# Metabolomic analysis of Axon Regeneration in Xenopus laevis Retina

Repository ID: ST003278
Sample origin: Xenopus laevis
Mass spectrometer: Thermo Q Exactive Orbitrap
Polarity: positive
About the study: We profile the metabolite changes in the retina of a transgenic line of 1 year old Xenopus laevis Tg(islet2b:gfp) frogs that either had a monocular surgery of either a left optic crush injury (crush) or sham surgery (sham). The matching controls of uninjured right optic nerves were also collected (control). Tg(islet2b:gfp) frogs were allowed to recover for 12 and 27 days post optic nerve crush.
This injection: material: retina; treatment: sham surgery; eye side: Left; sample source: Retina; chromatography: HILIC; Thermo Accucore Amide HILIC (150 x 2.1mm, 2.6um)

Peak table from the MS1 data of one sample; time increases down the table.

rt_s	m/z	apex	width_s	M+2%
70	444.3301	1.8e5	4	-
70	575.4108	1.7e5	4	-
70	586.4500	1.7e5	4	-
70	195.1222	1.7e5	4	-
70	703.3761	1.7e5	4	-
70	540.4239	1.6e5	4	-
70	285.2891	1.5e5	4	-
70	71.0820	1.4e5	4	-
70	621.3953	1.4e5	10	-
70	231.1266	1.4e5	4	-
70	608.3831	1.4e5	4	-
70	439.2205	1.4e5	3	-
75	119.1178	1.5e6	5	-
75	453.1659	1.4e6	5	-
75	488.3563	1.1e6	6	-
75	144.9818	1.0e6	5	-
75	437.1921	9.8e5	5	-
75	195.1222	8.8e5	6	-
75	342.1007	8.3e5	5	-
75	415.3016	7.4e5	5	-
75	571.2992	7.1e5	5	41
75	284.3384	7.1e5	5	-
75	473.3434	5.9e5	5	-
75	399.2494	5.7e5	6	-
75	531.3849	5.6e5	5	-
75	547.3588	5.2e5	6	-
75	301.0743	4.9e5	4	-
75	659.5814	4.4e5	6	-
75	564.3571	4.3e5	6	-
75	556.4399	4.2e5	6	-
75	635.4110	4.0e5	5	-
75	366.2909	4.0e5	5	-
75	659.3509	3.9e5	6	-
75	503.3536	3.7e5	6	-
75	698.5336	3.6e5	7	-
75	150.1274	3.6e5	6	-
75	517.3695	3.5e5	5	-
75	272.2939	3.3e5	4	-
75	140.0678	3.2e5	4	-
75	251.1845	3.1e5	7	-
75	330.3144	3.0e5	8	-
75	91.0544	2.8e5	6	-
75	371.2756	2.7e5	5	-
75	148.0964	2.7e5	7	-
75	489.3381	2.6e5	6	-
75	366.3203	2.5e5	9	-
75	680.4777	2.4e5	9	-
75	136.1118	2.3e5	7	-
75	619.4367	2.2e5	8	-
75	200.2003	2.0e5	8	-
75	444.3077	1.9e5	8	-
75	210.1330	1.6e5	7	-
75	308.2422	1.5e5	8	-
75	480.2884	1.4e5	5	-
76	437.2343	7.5e5	6	-
76	512.4142	4.7e5	6	-
76	586.4505	3.4e5	6	-
76	449.3470	2.4e5	6	-
76	644.4922	2.3e5	7	-
77	388.2527	2.1e6	5	-
77	95.0606	2.1e6	4	-
77	576.4085	2.0e6	5	-
77	346.3093	1.9e6	5	-
77	532.3824	1.9e6	5	-
77	432.2793	1.7e6	5	-
77	118.1226	1.7e6	5	-
77	365.1560	1.7e6	5	-
77	460.2678	1.7e6	5	-
77	132.1017	1.6e6	5	-
77	398.2402	1.6e6	5	-
77	493.3119	1.6e6	5	-
77	132.0029	1.6e6	5	-
77	409.1821	1.6e6	5	-
77	429.3714	1.5e6	5	-
77	81.0452	1.5e6	4	-
77	393.2081	1.5e6	5	-
77	125.1072	1.4e6	5	-
77	212.1486	1.4e6	5	-
77	610.3698	1.4e6	5	26
77	620.4346	1.4e6	5	-
77	641.3641	1.4e6	5	-
77	631.2989	1.4e6	5	37
77	421.3160	1.4e6	5	-
77	566.3437	1.4e6	5	38
77	597.3380	1.4e6	6	-
77	342.3355	1.3e6	5	-
77	587.2729	1.3e6	5	30
77	87.0920	1.3e6	4	-
77	553.3119	1.3e6	6	-
77	479.3577	1.3e6	6	-
77	277.1132	1.2e6	5	-
77	654.3958	1.2e6	5	43
77	337.1452	1.2e6	5	-
77	121.0162	1.2e6	4	-
77	139.1226	1.2e6	5	-
77	228.2679	1.2e6	5	-
77	123.0790	1.1e6	4	-
77	483.2468	1.1e6	5	18
77	664.4608	1.1e6	5	-
77	160.1328	1.1e6	5	-
77	685.3903	1.1e6	5	-
77	118.0862	1.1e6	6	-
77	527.2730	1.1e6	5	21
77	537.3381	1.1e6	6	-
77	312.2886	1.1e6	5	-
77	449.2858	1.0e6	5	-
77	476.3051	1.0e6	5	-
77	477.3420	1.0e6	6	-
77	318.2781	1.0e6	5	-
77	509.2858	9.9e5	5	-
77	675.3253	9.9e5	5	27
77	296.2938	9.9e5	5	-
77	520.3311	9.7e5	4	-
77	522.3178	9.7e5	5	39
77	487.3589	9.6e5	5	-
77	314.3042	9.5e5	5	-
77	719.3510	9.4e5	5	-
77	414.3353	9.4e5	5	-
77	326.3770	9.4e5	5	-
77	581.3643	9.4e5	5	-
77	443.3328	9.4e5	6	-
77	526.4297	9.4e5	5	-
77	208.1174	9.4e5	5	-
77	453.2083	9.3e5	6	-
77	483.1639	9.2e5	6	-
77	100.1123	9.2e5	4	-
77	155.1441	9.1e5	6	-
77	81.9882	8.5e5	5	-
77	444.3302	8.4e5	5	-
77	233.0779	8.4e5	6	-
77	273.1664	8.4e5	5	-
77	239.1481	8.0e5	5	-
77	698.4220	7.9e5	5	19
77	141.1382	7.9e5	6	-
77	543.2469	7.8e5	6	51
77	478.2915	7.7e5	5	-
77	516.2937	7.6e5	6	-
77	468.3882	7.6e5	5	-
77	438.3775	7.5e5	5	-
77	482.4034	7.5e5	5	-
77	459.3276	7.5e5	5	-
77	179.0632	7.5e5	5	-
77	116.1070	7.5e5	6	-
77	220.0897	7.4e5	5	-
77	615.3250	7.4e5	5	40
77	324.1500	7.4e5	5	-
77	348.3250	7.3e5	5	-
77	270.2783	7.1e5	6	-
77	301.2152	7.1e5	5	-
77	368.3512	7.0e5	6	-
77	591.3851	7.0e5	5	-
77	473.2630	7.0e5	5	-
77	570.4558	6.9e5	6	-
77	497.2343	6.9e5	5	-
77	111.0917	6.8e5	5	-
77	340.3199	6.8e5	6	-
77	429.3172	6.7e5	5	-
77	708.4868	6.6e5	5	-
77	461.3470	6.4e5	7	-
77	498.3981	6.4e5	5	-
77	313.3202	6.3e5	5	-
77	414.2140	6.3e5	7	-
77	153.1382	6.2e5	5	-
77	454.3724	6.2e5	5	-
77	481.2604	6.2e5	5	-
77	368.4238	6.2e5	5	-
77	625.3900	6.1e5	5	-
77	499.2205	6.0e5	6	-
77	299.1203	6.0e5	6	-
77	319.1717	5.9e5	5	-
77	228.1012	5.9e5	5	-
77	338.2597	5.9e5	6	-
77	328.2318	5.9e5	5	-
77	518.3095	5.8e5	7	-
77	69.0453	5.8e5	4	-
77	242.2834	5.8e5	5	-
77	542.4244	5.8e5	4	-
77	106.0652	5.7e5	8	-
77	401.2861	5.7e5	6	-
77	268.2108	5.6e5	5	-
77	669.4160	5.5e5	4	-
77	101.1075	5.5e5	5	-
77	285.3271	5.5e5	4	-
77	399.3067	5.5e5	6	-
77	271.2735	5.4e5	5	-
77	600.4662	5.4e5	5	-
77	105.1041	5.3e5	4	-
77	394.3515	5.3e5	5	-
77	173.1068	5.3e5	6	-
77	102.1279	5.1e5	4	-
77	445.3119	5.1e5	5	-
77	374.3405	5.1e5	5	-
77	121.9743	5.0e5	6	-
77	729.4161	5.0e5	5	-
77	439.2207	5.0e5	5	-
77	614.4818	4.9e5	5	-
77	405.2599	4.9e5	7	-
77	434.3111	4.9e5	6	-
77	742.4483	4.8e5	5	-
77	503.3325	4.8e5	7	-
77	349.2727	4.6e5	4	-
77	465.2597	4.6e5	6	-
77	240.1798	4.6e5	5	-
77	505.3119	4.6e5	6	-
77	519.3278	4.5e5	6	-
77	285.2893	4.5e5	6	-
77	440.3568	4.5e5	5	-
77	231.1266	4.4e5	8	-
77	219.0944	4.4e5	5	-
77	302.2834	4.4e5	5	-
77	371.0912	4.3e5	6	-
77	188.1639	4.3e5	7	-
77	195.1487	4.3e5	5	-
77	90.9769	4.2e5	9	-
77	396.3307	4.2e5	4	-
77	763.3776	4.2e5	7	-
77	299.3049	4.1e5	5	-
77	563.3541	4.1e5	7	-
77	528.4090	4.1e5	5	-
77	484.3826	4.1e5	5	-
77	533.3434	4.1e5	6	-
77	475.3016	4.1e5	7	-
77	127.1228	4.0e5	5	-
77	540.4244	4.0e5	6	-
77	630.4764	4.0e5	4	-
77	410.3463	4.0e5	5	-
77	172.1691	3.9e5	7	-
77	459.3068	3.9e5	7	-
77	258.2783	3.8e5	5	-
77	182.1899	3.8e5	5	-
77	541.2600	3.7e5	6	-
77	174.1484	3.7e5	7	-
77	607.3797	3.7e5	7	-
77	424.3618	3.7e5	6	-
77	202.1796	3.6e5	6	-
77	312.3614	3.6e5	8	-
77	616.4607	3.6e5	5	-
77	331.2080	3.5e5	5	-
77	270.3146	3.5e5	5	-
77	196.2055	3.5e5	5	-
77	577.3693	3.4e5	6	-
77	525.2864	3.4e5	5	-
77	621.3952	3.4e5	7	-
77	703.3770	3.4e5	6	-
77	708.5088	3.4e5	7	-
77	572.4348	3.4e5	5	-
77	713.4422	3.3e5	7	-
77	146.9800	3.3e5	5	-
77	387.0858	3.3e5	6	-
77	575.4110	3.3e5	5	-
77	228.2315	3.2e5	5	-
77	495.0890	3.2e5	8	-
77	186.1847	3.2e5	6	-
77	526.3569	3.1e5	6	-
77	688.5178	3.1e5	5	-
77	71.0820	3.1e5	5	-
77	385.2911	3.1e5	8	-
77	702.5336	3.1e5	5	-
77	158.1536	3.0e5	5	-
77	547.3798	3.0e5	6	-
77	527.3100	3.0e5	5	-
77	489.3172	3.0e5	8	-
77	114.1277	3.0e5	6	-
77	807.4031	2.9e5	4	-
77	658.5076	2.9e5	5	-
77	773.4422	2.9e5	5	-
77	242.2470	2.9e5	6	-
77	549.3381	2.8e5	12	-
77	540.3723	2.8e5	5	-
77	796.5389	2.8e5	6	-
77	461.2859	2.8e5	6	-
77	380.3357	2.8e5	5	-
77	585.2864	2.8e5	6	-
77	608.3832	2.7e5	5	-
77	356.3146	2.7e5	6	-
77	411.1605	2.7e5	6	-
77	752.5128	2.6e5	5	-
77	786.4738	2.6e5	5	-
77	173.0780	2.5e5	4	-
77	405.0520	2.5e5	5	-
77	561.3955	2.4e5	6	-
77	533.3638	2.4e5	7	-
77	496.3402	2.4e5	6	-
77	400.3044	2.4e5	5	-
77	280.2990	2.3e5	6	-
77	370.3667	2.3e5	4	-
77	372.2579	2.3e5	6	-
77	283.1742	2.3e5	8	-
77	391.1924	2.3e5	8	-
77	327.0723	2.2e5	4	-
77	169.1694	2.2e5	8	-
77	417.2599	2.2e5	7	-
77	87.7066	2.2e5	6	-
77	173.0293	2.1e5	6	-
77	130.1588	2.1e5	8	-
77	458.1435	2.0e5	9	-
77	546.3975	2.0e5	7	-
77	115.1230	2.0e5	7	-
77	507.3272	2.0e5	7	-
77	434.2653	2.0e5	8	-
77	389.2497	2.0e5	7	-
77	851.4282	1.9e5	9	-
77	516.3879	1.9e5	10	-
77	221.0737	1.9e5	7	-
77	231.1121	1.9e5	6	-
77	830.4993	1.9e5	5	-
77	416.2839	1.9e5	6	-
77	591.4058	1.9e5	5	-
77	299.1996	1.8e5	9	-
77	605.4211	1.8e5	7	-
77	296.2422	1.8e5	7	-
77	425.2856	1.8e5	14	-
77	352.1813	1.8e5	4	-
77	732.5441	1.7e5	6	-
84	133.0757	1.8e6	4	-
84	83.0608	1.8e6	4	-
84	180.0584	1.5e6	4	-
84	217.1040	1.4e6	4	-
84	88.1124	8.5e5	4	-
84	277.1039	7.3e5	4	-
84	203.1748	5.6e5	4	-
84	118.1225	4.7e5	4	-
84	132.1016	4.5e5	3	-
84	306.1593	3.5e5	4	-
84	119.1178	3.1e5	4	-
84	160.1328	2.7e5	4	-
84	100.1122	2.4e5	4	-
84	81.0451	2.0e5	4	-
84	103.0948	1.6e5	4	-
84	251.1843	1.6e5	4	-
86	87.7079	1.4e5	5	-
89	342.3355	1.7e6	3	-
89	597.3379	1.5e6	3	-
89	587.2727	1.4e6	3	42
89	631.2989	1.1e6	3	43
89	675.3249	1.1e6	3	-
89	497.2341	1.0e6	3	-
89	537.3380	9.9e5	3	-
89	87.0920	9.7e5	5	-
89	95.0606	8.7e5	3	-
89	398.2401	8.6e5	6	-
89	81.0451	8.5e5	5	-
89	581.3641	8.2e5	4	-
89	571.2988	7.7e5	3	-
89	100.1123	5.9e5	3	-
89	123.0789	5.7e5	3	-
89	752.5132	5.1e5	3	-
89	729.4165	4.3e5	4	-
89	763.3773	4.2e5	5	-
89	69.0453	4.1e5	5	-
89	440.3567	4.1e5	3	-
89	503.3326	4.1e5	5	-
89	81.9882	3.9e5	9	-
89	473.3432	3.6e5	4	-
89	658.5077	3.5e5	3	-
89	773.4416	2.9e5	5	-
89	380.3358	2.8e5	6	-
89	108.0809	2.7e5	5	-
89	546.3980	2.6e5	6	-
89	101.1075	2.5e5	9	-
89	460.3098	2.3e5	5	-
89	97.0762	2.2e5	6	-
89	169.1694	2.2e5	6	-
89	585.2861	2.2e5	7	-
89	713.4415	1.8e5	8	-
89	366.3200	1.5e5	6	-
90	453.2080	2.1e6	3	-
90	440.4083	2.0e6	3	-
90	654.3957	2.0e6	3	26
90	522.3176	2.0e6	3	29
90	273.1663	2.0e6	4	-
90	430.2422	1.9e6	3	64
90	324.1501	1.9e6	3	-
90	318.2781	1.9e6	3	-
90	314.3041	1.8e6	3	-
90	277.1131	1.8e6	3	-
90	141.1382	1.8e6	3	-
90	437.2342	1.8e6	3	-
90	460.2676	1.8e6	3	-
90	155.1440	1.7e6	3	-
90	664.4606	1.7e6	3	-
90	326.3770	1.6e6	3	-
90	520.3311	1.6e6	3	-
90	119.1178	1.6e6	3	-
90	160.1327	1.5e6	3	-
90	493.3118	1.5e6	3	-
90	421.3159	1.5e6	3	-
90	144.9818	1.5e6	4	-
90	116.1070	1.4e6	4	-
90	414.3351	1.4e6	4	-
90	233.0779	1.4e6	4	-
90	444.3303	1.4e6	3	-
90	527.2728	1.4e6	3	25
90	270.2782	1.4e6	3	-
90	337.1452	1.3e6	3	-
90	698.4218	1.3e6	3	33
90	296.2937	1.3e6	3	-
90	553.3118	1.3e6	3	-
90	478.2914	1.3e6	3	32
90	196.2054	1.3e6	3	-
